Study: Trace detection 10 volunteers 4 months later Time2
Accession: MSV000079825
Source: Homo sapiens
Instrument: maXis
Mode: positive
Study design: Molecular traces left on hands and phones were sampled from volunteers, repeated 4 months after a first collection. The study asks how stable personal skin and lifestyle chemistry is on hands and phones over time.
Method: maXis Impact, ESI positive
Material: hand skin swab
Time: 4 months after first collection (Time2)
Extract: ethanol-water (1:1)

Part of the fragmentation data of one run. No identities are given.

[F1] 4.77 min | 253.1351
VERY STRONG (> 70 %): 160.0693, 163.1128, 174.0814, 193.0061, 195.0993, 211.1075, 211.9875, 214.0703, 235.0642, 235.1954, 237.0610, 244.0463. STRONG (30–70 %): 97.0984, 125.0583.

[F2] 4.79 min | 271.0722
VERY STRONG (> 70 %): 164.0521, 207.1043, 241.0626, 249.1073, 252.0554. STRONG (30–70 %): 116.9717, 206.0345, 217.0244, 224.1480, 233.0391, 242.0521, 248.0597, 249.0635, 260.0698.

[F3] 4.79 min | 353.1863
VERY STRONG (> 70 %): 125.0939, 165.1168, 181.1203, 258.1132, 261.0858, 262.0740, 287.2034, 295.1501, 309.1499, 310.1129, 335.1172, 337.1131, 346.1734, 351.2117.

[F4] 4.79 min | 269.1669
VERY STRONG (> 70 %): 233.0406, 261.0489. STRONG (30–70 %): 95.0831, 111.0810, 116.9739, 141.0902, 171.1163, 200.9526, 223.1297, 223.1363, 249.1065, 252.0477, 254.0811, 258.0461.

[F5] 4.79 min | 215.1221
VERY STRONG (> 70 %): 105.0533. STRONG (30–70 %): 173.0711. MEDIUM (10–30 %): 95.0831, 106.0621, 114.9336, 131.9273, 137.1396, 169.9987, 191.0562, 194.9993, 198.1804, 199.0892, 202.1139. WEAK (≤ 10 %): 110.0827.

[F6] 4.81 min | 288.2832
VERY STRONG (> 70 %): 106.0828. STRONG (30–70 %): 97.9434, 121.9660, 137.0416, 143.0995, 169.1251, 195.9117, 213.9828, 246.9430, 248.0451, 250.1937, 269.2090, 271.2187, 286.3000.

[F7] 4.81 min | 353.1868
VERY STRONG (> 70 %): 125.0964, 151.1130, 167.1123, 187.1451, 188.0993, 197.0080, 242.0757, 255.1034, 263.0735, 264.1366, 300.9186, 302.2458, 311.2071, 333.0978.

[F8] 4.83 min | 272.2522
VERY STRONG (> 70 %): 104.0699. MEDIUM (10–30 %): 196.0092. WEAK (≤ 10 %): 82.0239, 105.0749, 171.0771, 240.0610, 242.0974, 243.0459, 251.1201, 252.1044, 262.0351, 268.7888, 270.1414, 270.3148.

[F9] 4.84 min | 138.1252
VERY STRONG (> 70 %): 138.1255. STRONG (30–70 %): 96.0786, 98.9565, 102.9720, 121.0950.

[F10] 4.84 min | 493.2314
VERY STRONG (> 70 %): 229.0701, 425.1142, 491.2577. STRONG (30–70 %): 165.9335, 242.8164, 249.1120, 267.1045, 288.1416, 405.1104, 449.2876, 461.2328, 473.2970, 486.2031, 491.2847.

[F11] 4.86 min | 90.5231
VERY STRONG (> 70 %): 79.0147, 88.0222. STRONG (30–70 %): 88.0024. MEDIUM (10–30 %): 84.0997.

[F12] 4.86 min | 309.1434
VERY STRONG (> 70 %): 309.1472. MEDIUM (10–30 %): 123.0829, 137.0632, 162.0637, 185.0982, 207.0777, 227.0665, 229.0821, 236.0850, 252.0749, 253.0951, 267.0976, 272.1634, 307.1792.

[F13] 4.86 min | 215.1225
VERY STRONG (> 70 %): 105.0529. STRONG (30–70 %): 104.0431, 137.0928, 175.0805. MEDIUM (10–30 %): 125.0960, 131.0052, 133.0084, 133.9649, 151.9803, 171.1448, 174.9646, 174.9988, 184.0811, 193.0142.

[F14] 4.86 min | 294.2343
VERY STRONG (> 70 %): 79.0314, 95.0849, 107.0837, 151.1130, 154.1002, 175.1463, 177.1649, 199.0244, 222.0549, 228.2785, 243.0242, 264.1495, 273.1295, 277.2200.

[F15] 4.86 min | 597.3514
VERY STRONG (> 70 %): 597.3522. STRONG (30–70 %): 175.1273, 193.1110, 409.2991, 542.2304, 595.3500. MEDIUM (10–30 %): 255.1319, 315.7491, 379.2104, 401.0108, 409.2493, 418.2216, 554.3374, 578.3160.

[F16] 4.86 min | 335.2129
VERY STRONG (> 70 %): 95.0810. STRONG (30–70 %): 123.1204, 124.1162, 159.0760, 207.1155, 220.1048, 250.1181, 278.1288, 290.2331, 295.2319, 316.0958, 321.6577, 333.1704, 333.2056.

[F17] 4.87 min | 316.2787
VERY STRONG (> 70 %): 280.2632. STRONG (30–70 %): 281.2648. MEDIUM (10–30 %): 83.0480, 93.0619, 97.1022, 149.0770, 197.1868, 263.2386, 269.1087, 271.2055, 278.2471, 298.2727, 299.2682, 300.2699.

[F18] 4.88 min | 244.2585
VERY STRONG (> 70 %): 244.2623. WEAK (≤ 10 %): 97.9848, 102.0571, 113.0995, 154.0854, 163.9729, 201.0625, 202.0656, 203.0513, 210.0820, 222.0016, 225.0843, 226.2488, 227.2573.

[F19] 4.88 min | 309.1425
VERY STRONG (> 70 %): 162.0680. STRONG (30–70 %): 133.0672, 146.0670, 154.0705, 182.9138, 191.1083, 228.1012, 232.1377, 252.1462, 269.9255, 287.1020, 292.1214, 296.1354, 307.1810.

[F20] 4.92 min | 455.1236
VERY STRONG (> 70 %): 425.0837. STRONG (30–70 %): 426.0885, 440.1078. WEAK (≤ 10 %): 183.0971, 196.0930, 284.0987, 295.1570, 320.7485, 349.0194, 369.0344, 411.0626, 427.0846, 446.2810, 453.2502.

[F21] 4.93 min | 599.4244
VERY STRONG (> 70 %): 597.2842, 597.3543. STRONG (30–70 %): 117.0877, 118.0980, 139.0785, 151.1131, 175.1327, 233.1722, 291.2102, 345.1077, 407.3049, 410.2020, 565.3477, 589.3528.

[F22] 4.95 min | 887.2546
VERY STRONG (> 70 %): 455.1312. MEDIUM (10–30 %): 425.0861, 440.1086, 456.1318. WEAK (≤ 10 %): 143.1068, 426.0867, 453.1839, 455.2159, 457.1349, 457.1773, 473.1477, 547.3688, 611.3397, 711.8163.

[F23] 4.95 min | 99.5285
VERY STRONG (> 70 %): 97.0141. STRONG (30–70 %): 88.0023, 98.0046. MEDIUM (10–30 %): 82.0103. WEAK (≤ 10 %): 88.0884.

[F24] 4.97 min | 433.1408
VERY STRONG (> 70 %): 403.1027. STRONG (30–70 %): 133.0643, 404.1020. MEDIUM (10–30 %): 129.0536, 211.0210, 227.0505, 317.0648, 342.0678, 345.0621, 357.1006, 370.0900, 373.0494, 418.1257, 419.1185.

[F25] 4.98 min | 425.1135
VERY STRONG (> 70 %): 423.2361, 425.1166. STRONG (30–70 %): 380.1468, 410.0938. MEDIUM (10–30 %): 133.0957, 172.9409, 181.0560, 276.2271, 279.0923, 395.0677, 405.4112, 406.7186, 410.1535, 423.1878.

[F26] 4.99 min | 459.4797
VERY STRONG (> 70 %): 230.2482. MEDIUM (10–30 %): 231.2520.

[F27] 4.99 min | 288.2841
VERY STRONG (> 70 %): 230.2457. STRONG (30–70 %): 270.2779. MEDIUM (10–30 %): 84.9597, 88.0741, 102.0907, 105.0728, 106.0864, 125.0915, 216.1366, 223.1713, 254.7124, 257.1226, 271.2823, 279.1219.

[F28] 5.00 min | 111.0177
VERY STRONG (> 70 %): 79.0174, 88.0194, 100.0324. STRONG (30–70 %): 97.0061, 99.0138, 100.0046, 107.0116. MEDIUM (10–30 %): 90.0530, 90.1267, 97.1316, 99.1074, 101.0082.

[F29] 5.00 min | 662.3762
VERY STRONG (> 70 %): 230.2478. MEDIUM (10–30 %): 79.0579, 113.0740, 212.2539, 231.2520, 243.1513, 263.1282, 266.1847, 291.0677, 343.1910, 449.2156, 513.2912, 599.3275. WEAK (≤ 10 %): 655.2465.

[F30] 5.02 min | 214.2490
VERY STRONG (> 70 %): 214.2524. MEDIUM (10–30 %): 195.1353. WEAK (≤ 10 %): 84.9597, 96.0948, 126.9886, 133.0750, 145.9948, 146.9945, 162.0012, 171.0901, 172.1121, 174.9910, 200.0478, 203.9627.

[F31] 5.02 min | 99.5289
VERY STRONG (> 70 %): 88.0034, 88.0236, 88.9966, 97.0042, 97.0258.

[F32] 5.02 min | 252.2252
VERY STRONG (> 70 %): 93.0715, 137.0556, 164.9914, 179.1542, 196.0594, 211.9816, 237.2447, 242.1439, 243.1204. STRONG (30–70 %): 113.0572, 139.0690, 237.2171, 248.0044, 249.2220.

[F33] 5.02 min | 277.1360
VERY STRONG (> 70 %): 133.1094, 194.1551, 233.0575, 247.1025, 248.0420, 258.1514. STRONG (30–70 %): 121.0599, 163.1126, 189.1216, 206.1257, 213.1161, 239.0076, 239.0352, 265.0917.

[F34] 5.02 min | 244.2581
VERY STRONG (> 70 %): 153.0938, 181.0827, 195.9173, 204.1702, 223.0912, 226.2511, 237.0599. STRONG (30–70 %): 123.0785, 125.0604, 151.1154, 179.9729, 195.0241, 210.1542, 237.0405.

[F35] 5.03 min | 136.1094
VERY STRONG (> 70 %): 136.1119. MEDIUM (10–30 %): 91.0530, 120.0800, 122.0935. WEAK (≤ 10 %): 79.0845, 115.9814.

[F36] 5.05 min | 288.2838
VERY STRONG (> 70 %): 230.2434. STRONG (30–70 %): 106.0839, 113.0615, 135.0453, 147.0477, 184.0274, 202.0529, 219.1170, 231.2524, 247.0746, 256.0811. MEDIUM (10–30 %): 189.1518, 215.1111, 264.0689.

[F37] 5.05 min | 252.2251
VERY STRONG (> 70 %): 252.2288. STRONG (30–70 %): 149.1404, 179.1250, 191.0617, 195.1466, 226.0979, 233.1245, 235.0551. MEDIUM (10–30 %): 107.0818, 118.0029, 145.0562, 193.9751, 213.0495, 237.2051.

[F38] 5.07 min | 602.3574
VERY STRONG (> 70 %): 230.2480. MEDIUM (10–30 %): 231.2515, 373.1309. WEAK (≤ 10 %): 343.0785, 374.1335.

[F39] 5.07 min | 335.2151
VERY STRONG (> 70 %): 136.0509, 175.1517, 195.0993, 199.9072, 225.1323, 289.2138, 290.2232. STRONG (30–70 %): 124.1099, 173.1320, 243.2151, 257.1867, 322.1329, 324.1543, 328.1439.

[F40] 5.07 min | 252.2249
VERY STRONG (> 70 %): 85.0607, 90.9790, 166.1618, 173.1294, 191.1057, 192.0919, 205.1270, 207.1157, 209.1140, 213.9916, 228.1434, 239.0600, 245.0733. STRONG (30–70 %): 207.0327.

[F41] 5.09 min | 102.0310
VERY STRONG (> 70 %): 88.0207. STRONG (30–70 %): 79.0138, 80.0966, 97.0298, 100.0286. MEDIUM (10–30 %): 89.1132.

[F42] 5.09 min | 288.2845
VERY STRONG (> 70 %): 202.0603, 230.2485, 231.2565. STRONG (30–70 %): 109.1014, 159.1139, 165.1220, 177.1329, 191.0123, 210.1111, 214.1607, 217.1912, 231.1203, 259.1375, 270.1450.

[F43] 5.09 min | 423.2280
VERY STRONG (> 70 %): 423.2260. STRONG (30–70 %): 421.2524. MEDIUM (10–30 %): 85.0295, 150.1264, 189.1136, 195.0966, 198.1048, 227.0567, 229.1427, 230.2467, 248.2178, 251.1267, 378.7049, 421.2858.

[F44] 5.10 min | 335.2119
VERY STRONG (> 70 %): 289.2240, 333.2015. STRONG (30–70 %): 99.0814, 147.1226, 173.1334, 247.1654, 261.1663, 264.1434, 274.1176, 289.1766, 290.2132, 314.1496, 315.1593, 333.1578.

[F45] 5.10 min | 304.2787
VERY STRONG (> 70 %): 256.2621. STRONG (30–70 %): 169.0503, 231.2111, 257.2603, 259.0959, 300.1772. MEDIUM (10–30 %): 134.9598, 174.9965, 194.0417, 233.0395, 263.1255, 265.1438, 286.2228, 287.1462.

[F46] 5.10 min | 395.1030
VERY STRONG (> 70 %): 365.0634. STRONG (30–70 %): 380.0839. MEDIUM (10–30 %): 259.1401, 263.0538, 366.0678, 381.0900. WEAK (≤ 10 %): 223.0909, 252.2280, 293.0471, 303.1458, 342.1224, 357.2122, 385.1918, 393.2289.

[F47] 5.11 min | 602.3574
VERY STRONG (> 70 %): 230.2462. MEDIUM (10–30 %): 231.2467. WEAK (≤ 10 %): 232.2515, 275.1427, 283.1094, 303.1353, 343.0805, 345.0841, 364.0876, 373.1285, 374.1322, 563.3986, 596.2761, 599.3634.

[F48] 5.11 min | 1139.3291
VERY STRONG (> 70 %): 395.1106. MEDIUM (10–30 %): 365.0638, 380.0786, 396.1078, 767.2266, 768.2294. WEAK (≤ 10 %): 305.0998, 367.0825, 579.3256, 703.2283, 769.2400, 829.3280, 997.7610, 1096.0400.

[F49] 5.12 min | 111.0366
VERY STRONG (> 70 %): 88.0227, 100.0114. STRONG (30–70 %): 77.9943, 79.0144, 79.9950, 89.0059, 91.0244, 97.0080, 97.0296, 105.0707. MEDIUM (10–30 %): 97.9985.

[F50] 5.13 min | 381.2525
VERY STRONG (> 70 %): 78.0646, 123.0760, 159.1108, 208.1188, 235.0879, 247.0863, 263.1213, 291.1963, 346.6687, 361.1804, 362.1730, 366.2170, 371.6913, 379.2059.

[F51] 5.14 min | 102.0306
VERY STRONG (> 70 %): 79.0166, 88.0224. STRONG (30–70 %): 97.0260. MEDIUM (10–30 %): 87.9406, 88.0094, 88.1087, 91.0254, 100.0314.

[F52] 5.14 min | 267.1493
VERY STRONG (> 70 %): 98.9840, 181.0475, 206.9863, 207.0951, 218.0454, 225.1197, 228.0466, 245.1411, 250.1649. STRONG (30–70 %): 122.0405, 203.0594, 227.0259, 245.0726, 247.1114.

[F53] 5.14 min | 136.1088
VERY STRONG (> 70 %): 136.1117. WEAK (≤ 10 %): 109.1051.

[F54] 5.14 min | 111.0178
VERY STRONG (> 70 %): 88.0221. STRONG (30–70 %): 79.0171, 82.0204, 88.0041, 89.0002, 96.0088, 97.0118, 100.0104, 100.0303, 102.0327, 106.0132, 109.0407. MEDIUM (10–30 %): 97.0255, 109.0165.

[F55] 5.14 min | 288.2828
VERY STRONG (> 70 %): 230.2416. STRONG (30–70 %): 166.9036, 187.0794, 199.0605, 217.1901, 221.0798, 225.0928, 227.1219, 237.1277, 247.0457, 255.1346, 266.0868, 271.1525, 286.2771.

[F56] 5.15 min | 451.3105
VERY STRONG (> 70 %): 268.2625. MEDIUM (10–30 %): 269.2677, 321.1748, 395.1136. WEAK (≤ 10 %): 125.0960, 213.1307, 215.0614, 241.0427, 278.2152, 383.2379, 403.2860, 423.3699, 449.2576, 449.8026.

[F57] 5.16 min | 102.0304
VERY STRONG (> 70 %): 79.0163, 88.0225. MEDIUM (10–30 %): 82.0192, 91.0227, 97.0273, 100.0299. WEAK (≤ 10 %): 75.0074, 79.0863, 82.0896, 94.9084, 99.8654, 99.8813, 100.0464.

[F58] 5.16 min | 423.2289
VERY STRONG (> 70 %): 423.2343. MEDIUM (10–30 %): 186.1446, 203.1677, 251.1240, 253.1396, 254.2047, 270.2233, 277.1208, 321.2618, 325.1798, 341.2032, 369.2101, 380.1429, 421.2563.

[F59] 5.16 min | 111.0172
VERY STRONG (> 70 %): 88.0224. STRONG (30–70 %): 79.0155, 87.0045, 97.0258, 100.0105, 109.0158. MEDIUM (10–30 %): 83.0825.

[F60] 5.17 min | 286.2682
VERY STRONG (> 70 %): 268.2657. STRONG (30–70 %): 96.0871, 106.0872, 107.8472, 132.9855, 137.1302, 141.0949, 199.0302, 240.9345, 255.1321, 263.0800, 264.1140, 274.1272, 280.1506.
